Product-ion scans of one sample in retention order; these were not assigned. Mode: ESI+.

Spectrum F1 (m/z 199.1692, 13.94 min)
53.002|9
55.054|17
69.070|100
111.116|67

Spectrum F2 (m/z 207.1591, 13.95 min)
52.031|4
53.957|4
55.054|18
57.070|36
64.061|4
89.060|100
101.096|17
107.070|6
118.036|4
124.087|7
124.982|4
133.086|9
151.098|10

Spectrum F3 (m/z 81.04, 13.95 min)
53.998|29
54.034|100
61.047|4

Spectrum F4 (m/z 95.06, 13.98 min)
53.998|100
54.034|44
68.049|9
95.060|84

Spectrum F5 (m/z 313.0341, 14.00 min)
56.965|100
71.952|23
84.959|16
98.984|21
115.007|4
124.991|4
133.017|11
134.996|6
143.002|22
151.027|3
158.996|4
161.012|55
162.991|6
177.006|17
179.023|7
184.028|4
186.992|4
195.017|3
205.002|17
223.012|23
248.994|6
267.002|14

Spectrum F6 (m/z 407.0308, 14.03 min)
77.008|6
117.040|36
119.019|31
127.023|5
135.050|33
137.029|15
143.020|6
145.034|100
161.031|7
163.045|33
171.014|6
185.067|12
189.024|15
195.051|17
201.062|5
207.035|6
213.060|31
215.017|46
215.038|10
239.040|19
257.051|17
301.038|6

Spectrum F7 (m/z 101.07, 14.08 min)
59.061|100
60.045|12
101.070|3

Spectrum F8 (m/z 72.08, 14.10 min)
55.055|36
56.050|2
57.057|18
60.790|1
64.635|1
68.205|1
72.081|100

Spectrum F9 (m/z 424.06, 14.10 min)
56.965|15
116.865|7
117.040|35
119.019|41
121.953|8
135.050|33
137.029|25
143.018|9
145.035|100
163.046|40
185.065|12
189.024|8
195.051|7
195.237|9
213.060|25
257.051|16
297.230|8
301.038|28
371.005|9
373.293|9
389.020|9
407.030|8

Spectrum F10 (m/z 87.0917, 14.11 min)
53.039|13
58.066|8
70.065|100
87.092|17

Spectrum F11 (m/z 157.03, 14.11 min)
56.050|4
56.965|100
70.065|5
82.053|5
84.063|7
94.048|6
97.991|5
104.107|4
110.072|6
111.055|11
111.069|7
111.074|59
116.001|5

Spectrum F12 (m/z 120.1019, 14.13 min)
53.003|5
56.050|25
58.065|25
59.049|8
67.054|6
74.060|12
84.081|63
102.091|100
120.102|45

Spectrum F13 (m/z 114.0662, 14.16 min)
86.071|12
104.081|2
114.066|100

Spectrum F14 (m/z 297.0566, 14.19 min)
100.024|56
117.040|100
118.035|39
119.019|62
135.050|80
137.029|34
140.055|45
143.019|31
145.034|41
158.066|43
161.030|45
168.051|44
184.047|75
186.103|24
189.024|55
199.168|36
210.025|30
212.040|48
212.095|69
215.018|36
256.030|28
274.039|31

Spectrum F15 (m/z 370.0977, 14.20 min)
57.005|4
57.034|7
69.033|4
85.029|23
95.013|84
97.028|8
111.008|6
113.024|7
129.018|18
141.018|58
177.040|100
186.113|5
228.848|4
274.023|5
278.240|5

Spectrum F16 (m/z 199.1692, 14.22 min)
53.003|12
55.055|15
69.070|100
111.116|70

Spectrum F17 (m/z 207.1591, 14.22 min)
50.037|3
55.055|20
57.070|26
89.060|100
101.096|16
133.086|16
143.031|5
151.098|8
167.058|5
178.898|4
207.156|5

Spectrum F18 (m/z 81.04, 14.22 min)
53.998|28
54.034|100

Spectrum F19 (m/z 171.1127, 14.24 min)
55.054|9
57.057|8
72.045|19
84.080|6
89.071|9
108.081|11
125.108|100
171.113|80

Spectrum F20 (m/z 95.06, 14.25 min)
52.008|3
53.998|100
54.034|49
65.949|4
68.050|9
95.060|75

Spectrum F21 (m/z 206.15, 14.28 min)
58.066|24
70.065|17
84.081|30
164.920|6
206.153|100

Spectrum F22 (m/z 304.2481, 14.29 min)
53.002|5
55.054|10
69.070|75
83.086|3
111.116|100
164.920|3
199.168|13

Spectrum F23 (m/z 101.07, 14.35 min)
59.061|100
60.044|11

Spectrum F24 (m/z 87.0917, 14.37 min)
53.039|14
58.066|6
70.065|100
87.092|16

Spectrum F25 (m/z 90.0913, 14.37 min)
70.065|10
72.081|100
90.091|54

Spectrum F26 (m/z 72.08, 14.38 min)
55.055|42
56.050|3
57.058|23
72.081|100

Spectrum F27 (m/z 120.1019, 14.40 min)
56.050|22
57.070|3
58.065|33
59.049|5
74.060|15
84.081|67
102.055|3
102.091|100
120.101|50

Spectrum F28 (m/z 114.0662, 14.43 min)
72.044|1
86.060|2
86.071|11
104.081|2
114.066|100

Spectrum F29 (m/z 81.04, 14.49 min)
53.998|39
54.034|100

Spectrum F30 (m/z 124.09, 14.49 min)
83.061|32
83.092|7
96.044|9
124.087|100

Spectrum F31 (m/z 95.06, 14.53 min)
53.998|100
54.034|51
68.050|17
95.060|88

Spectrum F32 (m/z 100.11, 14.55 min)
55.054|49
72.080|33
83.085|15
100.112|100

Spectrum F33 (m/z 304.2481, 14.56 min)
53.002|5
55.054|12
69.070|67
111.116|100
199.169|12

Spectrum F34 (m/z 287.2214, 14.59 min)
53.003|6
55.054|16
69.070|100
72.076|3
90.968|3
111.117|92
127.935|3
144.928|4
199.169|5

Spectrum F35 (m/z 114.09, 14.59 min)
69.033|7
72.044|11
86.071|79
104.081|26
114.091|100

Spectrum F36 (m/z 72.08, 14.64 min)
55.055|33
56.050|4
57.057|17
72.081|100

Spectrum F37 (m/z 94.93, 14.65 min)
53.998|100
54.034|43
68.050|18
94.929|19

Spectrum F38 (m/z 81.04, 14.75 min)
50.997|4
53.998|25
54.034|100

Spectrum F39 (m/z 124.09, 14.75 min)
80.049|6
83.060|41
84.936|6
124.087|100

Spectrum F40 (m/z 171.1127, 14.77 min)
55.054|14
57.057|4
72.044|33
72.080|4
74.096|9
83.085|4
84.081|4
89.071|13
108.080|4
111.092|5
111.116|4
113.108|4
114.067|14
121.967|9
123.965|4
125.108|100
126.090|4
144.983|4
146.082|3
153.004|3
160.901|11
171.113|83

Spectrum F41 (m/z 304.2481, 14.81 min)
53.003|5
55.055|13
69.070|84
83.086|4
111.116|100
199.169|13

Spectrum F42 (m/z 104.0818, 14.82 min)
58.066|28
60.056|4
62.060|87
69.045|7
86.071|3
87.055|25
104.082|100

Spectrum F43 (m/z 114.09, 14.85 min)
72.044|10
86.071|100
104.081|31
114.091|100

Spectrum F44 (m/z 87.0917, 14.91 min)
53.039|11
58.065|6
70.065|100
87.092|15

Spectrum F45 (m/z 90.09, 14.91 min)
70.065|11
72.081|100
90.091|51

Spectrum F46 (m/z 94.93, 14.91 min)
53.998|100
54.034|47
68.050|10
94.929|63

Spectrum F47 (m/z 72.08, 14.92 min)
55.055|34
56.050|2
57.058|20
72.081|100

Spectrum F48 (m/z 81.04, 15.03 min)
53.927|4
53.998|24
54.034|100

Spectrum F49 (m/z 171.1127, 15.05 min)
55.055|9
57.057|4
72.044|27
84.080|10
89.071|14
98.097|3
108.080|10
111.092|4
125.108|100
171.113|81

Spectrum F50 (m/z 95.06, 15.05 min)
53.998|81
54.034|37
68.050|11
84.888|4
95.060|100

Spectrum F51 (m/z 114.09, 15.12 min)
77.920|6
86.071|80
87.960|5
104.082|13
114.091|100

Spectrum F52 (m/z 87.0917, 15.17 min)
53.039|15
58.065|8
70.065|100
87.092|14

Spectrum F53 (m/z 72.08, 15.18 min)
55.055|35
56.050|1
57.057|19
72.081|100

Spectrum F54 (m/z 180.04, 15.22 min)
56.965|100
97.991|9
105.033|9
116.002|17

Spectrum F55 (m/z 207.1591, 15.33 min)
51.033|3
55.055|18
57.070|27
65.922|4
77.001|3
89.060|100
101.096|15
124.087|5
133.086|14
143.119|5
151.096|7
185.134|4

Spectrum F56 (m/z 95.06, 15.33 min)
53.998|83
54.034|37
68.050|8
95.060|100

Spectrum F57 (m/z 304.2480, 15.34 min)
53.002|5
55.054|11
69.070|71
83.085|3
111.116|100
199.168|12

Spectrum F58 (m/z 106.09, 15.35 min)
58.065|4
60.044|16
70.065|85
88.075|100

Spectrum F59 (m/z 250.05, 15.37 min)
60.081|19
65.039|4
104.106|100
108.044|3
156.011|5
160.967|13
184.087|3
250.048|19

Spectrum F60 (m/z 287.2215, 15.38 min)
53.002|5
55.055|14
69.070|94
111.116|100
141.843|3
199.169|5

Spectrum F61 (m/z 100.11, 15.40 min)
55.055|43
72.081|27
83.085|13
100.112|100

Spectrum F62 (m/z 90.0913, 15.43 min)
70.065|12
72.081|100
90.091|49

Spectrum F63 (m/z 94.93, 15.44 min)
53.998|73
54.034|27
68.049|19
94.929|100

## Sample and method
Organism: Homo sapiens
Mass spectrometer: Q Exactive
Extract: chloroform/methanol/water (1:3:1)
Smoking: NonSmoker
Clinical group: resistant hypertension patients
Material: urine
Method: pHILIC, Q Exactive, positive mode MS/MS
Project: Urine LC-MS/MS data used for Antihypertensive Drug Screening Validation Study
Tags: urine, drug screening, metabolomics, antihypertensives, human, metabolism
